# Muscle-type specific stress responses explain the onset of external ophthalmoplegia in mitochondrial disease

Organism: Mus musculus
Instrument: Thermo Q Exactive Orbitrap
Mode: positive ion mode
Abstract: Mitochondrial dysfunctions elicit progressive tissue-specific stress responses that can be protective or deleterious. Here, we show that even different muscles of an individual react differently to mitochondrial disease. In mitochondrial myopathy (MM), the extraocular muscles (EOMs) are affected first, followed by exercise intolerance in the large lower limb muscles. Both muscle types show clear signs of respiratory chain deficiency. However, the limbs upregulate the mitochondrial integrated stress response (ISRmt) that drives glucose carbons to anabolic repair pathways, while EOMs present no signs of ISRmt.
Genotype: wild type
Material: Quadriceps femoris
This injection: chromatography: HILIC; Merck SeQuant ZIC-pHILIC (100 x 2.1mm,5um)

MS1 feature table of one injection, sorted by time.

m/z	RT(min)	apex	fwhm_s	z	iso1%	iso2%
174.058	2.47	4.2e5	3	-	-	-
311.120	2.47	4.1e5	5	-	-	-
251.137	2.47	4.0e5	7	-	-	-
194.081	2.47	3.9e5	5	-	-	-
211.095	2.47	3.9e5	27	-	-	-
236.033	2.47	3.9e5	5	-	-	-
189.123	2.47	3.7e5	9	-	-	-
275.196	2.47	3.4e5	3	-	-	-
295.152	2.47	3.3e5	5	-	-	-
128.948	2.47	3.2e5	23	-	-	-
125.096	2.47	3.2e5	6	-	-	-
241.105	2.47	3.2e5	16	-	-	-
152.128	2.47	3.2e5	9	-	-	-
154.123	2.47	3.1e5	16	-	-	-
184.097	2.47	3.0e5	14	-	-	-
325.199	2.47	3.0e5	8	-	-	-
154.086	2.47	2.8e5	22	-	-	-
128.107	2.48	2.6e6	7	-	-	-
129.091	2.48	4.3e5	23	-	-	-
148.076	2.48	3.9e5	8	-	-	-
180.065	2.48	3.2e5	6	-	-	-
56.050	2.48	3.1e5	51	-	-	-
164.071	2.48	3.0e5	15	-	-	-
137.060	2.48	2.4e5	7	-	-	-
209.102	2.50	1.5e6	8	-	-	-
100.076	2.50	1.4e6	26	-	-	-
234.077	2.50	1.2e6	12	-	-	-
226.128	2.50	5.3e5	7	-	-	-
152.100	2.50	3.2e5	16	-	-	-
104.071	2.52	2.0e6	40	-	-	-
74.060	2.52	1.3e6	20	-	-	-
231.084	2.52	1.1e6	8	-	-	-
128.958	2.52	5.0e5	55	-	-	-
147.092	2.52	2.5e5	8	-	-	-
157.076	2.52	2.2e5	7	-	-	-
124.087	2.52	1.8e5	18	-	-	-
128.914	2.52	1.4e5	6	-	-	-
443.211	2.52	1.4e5	6	-	-	-
246.206	2.54	1.6e6	25	1	17	-
283.140	2.54	1.0e6	7	1	19	-
174.091	2.54	5.4e5	11	-	-	-
148.043	2.54	5.2e5	8	-	-	-
383.399	2.54	1.3e5	7	-	-	-
132.102	2.56	9.4e5	39	1	9	-
245.100	2.56	4.4e5	20	-	-	-
136.076	2.56	2.9e5	21	-	-	-
137.071	2.56	2.0e5	12	-	-	-
195.076	2.56	1.9e5	16	-	-	-
84.081	2.56	1.8e5	20	-	-	-
484.230	2.56	1.6e5	14	-	-	-
142.948	2.56	1.5e5	25	-	-	-
168.123	2.58	2.6e6	15	1	7	-
124.076	2.58	1.3e6	16	1	11	-
222.112	2.58	5.9e5	58	-	-	-
137.046	2.58	1.4e5	22	-	-	-
202.051	2.58	1.3e5	8	-	-	-
160.076	2.60	2.4e5	14	-	-	-
112.087	2.60	2.2e5	49	-	-	-
164.930	2.60	2.2e5	22	-	-	-
110.096	2.60	2.1e5	9	-	-	-
196.064	2.60	1.8e5	15	-	-	-
117.102	2.60	1.7e5	30	-	-	-
140.070	2.60	1.6e5	16	-	-	-
186.912	2.60	1.5e5	21	-	-	-
148.043	2.64	3.2e5	9	-	-	-
298.097	2.66	1.3e6	18	1	10	-
69.070	2.66	1.3e6	16	1	7	-
244.154	2.66	9.7e5	15	1	14	-
185.173	2.66	3.9e5	25	-	-	-
134.081	2.66	3.8e5	8	-	-	-
119.090	2.66	2.7e5	32	-	-	-
111.092	2.66	1.7e5	16	-	-	-
178.107	2.66	1.4e5	15	-	-	-
106.972	2.68	2.7e6	5	-	-	-
59.061	2.68	1.1e6	59	-	-	-
486.865	2.68	4.4e5	67	-	-	-
113.107	2.68	3.5e5	41	-	-	-
322.141	2.68	3.3e5	16	-	-	-
295.140	2.68	2.1e5	11	-	-	-
136.062	2.68	1.8e5	18	-	-	-
254.115	2.68	1.7e5	15	-	-	-
215.077	2.68	1.5e5	23	-	-	-
102.091	2.70	7.8e5	21	-	-	-
72.081	2.70	5.3e5	55	-	-	-
128.949	2.70	5.2e5	18	-	-	-
446.846	2.70	3.0e5	68	-	-	-
82.065	2.70	2.9e5	18	-	-	-
146.027	2.70	1.7e5	8	-	-	-
187.094	2.70	1.4e5	6	-	-	-
442.901	2.72	3.2e5	30	-	-	-
199.037	2.72	2.1e5	13	-	-	-
147.113	2.72	1.9e5	32	-	-	-
329.005	2.72	1.8e5	57	-	-	-
190.954	2.72	1.8e5	61	-	-	-
256.059	2.72	1.8e5	37	-	-	-
239.079	2.72	1.6e5	15	-	-	-
255.145	2.72	1.5e5	11	-	-	-
151.016	2.72	1.5e5	16	-	-	-
106.972	2.74	2.8e6	7	-	-	-
318.900	2.74	2.7e6	67	1	4	-
212.936	2.74	2.0e6	69	-	-	-
224.128	2.74	1.9e6	47	-	-	-
380.900	2.74	1.5e6	57	-	-	-
402.882	2.74	9.9e5	71	-	-	-
203.008	2.74	8.1e5	14	-	-	-
194.085	2.74	7.4e5	41	-	-	-
358.918	2.74	6.0e5	50	-	-	-
548.865	2.74	4.5e5	56	-	-	-
214.090	2.74	4.1e5	35	-	-	-
131.070	2.74	3.6e5	16	-	-	-
133.076	2.74	3.2e5	14	-	-	-
358.892	2.74	3.1e5	30	-	-	-
244.035	2.74	3.0e5	15	-	-	-
146.060	2.74	2.8e5	19	-	-	-
144.982	2.74	2.7e5	37	-	-	-
115.123	2.74	2.6e5	45	-	-	-
341.885	2.74	1.4e5	22	-	-	-
114.055	2.74	1.4e5	30	-	-	-
252.928	2.76	1.9e6	60	-	-	-
274.936	2.76	1.0e6	73	-	-	-
110.060	2.76	1.0e6	16	1	11	-
181.018	2.76	3.3e5	14	-	-	-
610.865	2.76	2.0e5	14	-	-	-
150.058	2.76	1.8e5	15	-	-	-
166.107	2.76	1.4e5	18	-	-	-
208.939	2.78	5.1e5	57	-	-	-
90.091	2.78	2.0e5	39	-	-	-
128.914	2.78	1.7e5	50	-	-	-
255.065	2.78	1.4e5	15	-	-	-
242.100	2.80	2.2e6	11	1	11	-
184.097	2.80	3.3e5	11	-	-	-
235.921	2.80	2.7e5	56	-	-	-
139.050	2.80	2.1e5	12	-	-	-
304.074	2.80	1.6e5	12	-	-	-
327.008	2.80	1.5e5	61	-	-	-
193.108	2.80	1.5e5	32	-	-	-
340.882	2.82	2.3e6	70	-	-	-
526.883	2.82	7.5e5	64	1	10	-
464.883	2.82	7.2e5	55	-	-	-
380.874	2.82	6.7e5	70	-	-	-
202.107	2.82	6.1e5	12	-	-	-
207.134	2.82	4.7e5	11	-	-	-
139.123	2.82	4.2e5	64	-	-	-
203.223	2.82	3.8e5	33	-	-	-
264.082	2.82	3.7e5	12	-	-	-
276.181	2.82	3.4e5	14	-	-	-
128.960	2.82	3.1e5	21	-	-	-
132.077	2.82	2.8e5	25	-	-	-
269.124	2.82	1.6e5	12	-	-	-
146.980	2.82	1.4e5	32	-	-	-
106.972	2.84	2.8e6	21	-	-	-
128.949	2.84	6.2e5	34	-	-	-
225.131	2.84	2.9e5	41	-	-	-
89.071	2.84	2.1e5	40	-	-	-
132.066	2.84	1.9e5	25	-	-	-
169.061	2.84	1.9e5	8	-	-	-
97.076	2.84	1.3e5	22	-	-	-
124.059	2.86	2.9e6	5	-	-	-
249.144	2.86	4.1e5	13	-	-	-
182.165	2.86	2.0e5	47	-	-	-
143.082	2.86	1.7e5	37	-	-	-
188.027	2.86	1.4e5	37	-	-	-
123.050	2.87	5.1e5	8	-	-	-
128.958	2.87	3.6e5	53	-	-	-
424.864	2.91	3.9e5	70	-	-	-
276.914	2.91	1.8e5	27	-	-	-
228.232	2.91	1.6e5	11	-	-	-
210.197	2.91	1.3e5	50	-	-	-
105.074	2.91	1.3e5	28	-	-	-
123.058	2.93	2.2e6	6	-	-	-
123.048	2.93	2.9e5	6	-	-	-
140.071	2.93	1.4e5	13	-	-	-
123.051	2.95	8.5e5	9	-	-	-
123.060	2.95	6.2e5	6	-	-	-
359.103	2.99	2.0e5	21	-	-	-
275.914	2.99	2.0e5	64	-	-	-
74.071	2.99	1.8e5	12	-	-	-
251.160	2.99	1.4e5	18	-	-	-
209.154	3.01	1.5e5	39	-	-	-
157.097	3.01	1.5e5	33	-	-	-
128.949	3.05	4.7e5	33	-	-	-
123.091	3.05	3.3e5	12	-	-	-
56.050	3.05	2.8e5	13	-	-	-
632.847	3.05	2.2e5	36	-	-	-
570.846	3.05	1.8e5	68	-	-	-
122.909	3.05	1.4e5	13	-	-	-
212.033	3.07	1.6e5	52	-	-	-
124.062	3.07	1.5e5	18	-	-	-
148.097	3.11	2.1e6	14	-	-	-
146.081	3.11	1.5e6	49	-	-	-
96.044	3.11	1.1e6	57	-	-	-
123.018	3.13	3.3e5	18	-	-	-
242.113	3.13	2.5e5	15	-	-	-
123.050	3.15	1.1e6	13	-	-	-
114.066	3.17	2.1e6	57	-	-	-
123.051	3.17	1.5e6	12	-	-	-
128.950	3.17	5.1e5	22	-	-	-
123.093	3.19	3.2e5	15	-	-	-
80.049	3.25	9.2e5	29	-	-	-
102.091	3.25	2.6e5	9	-	-	-
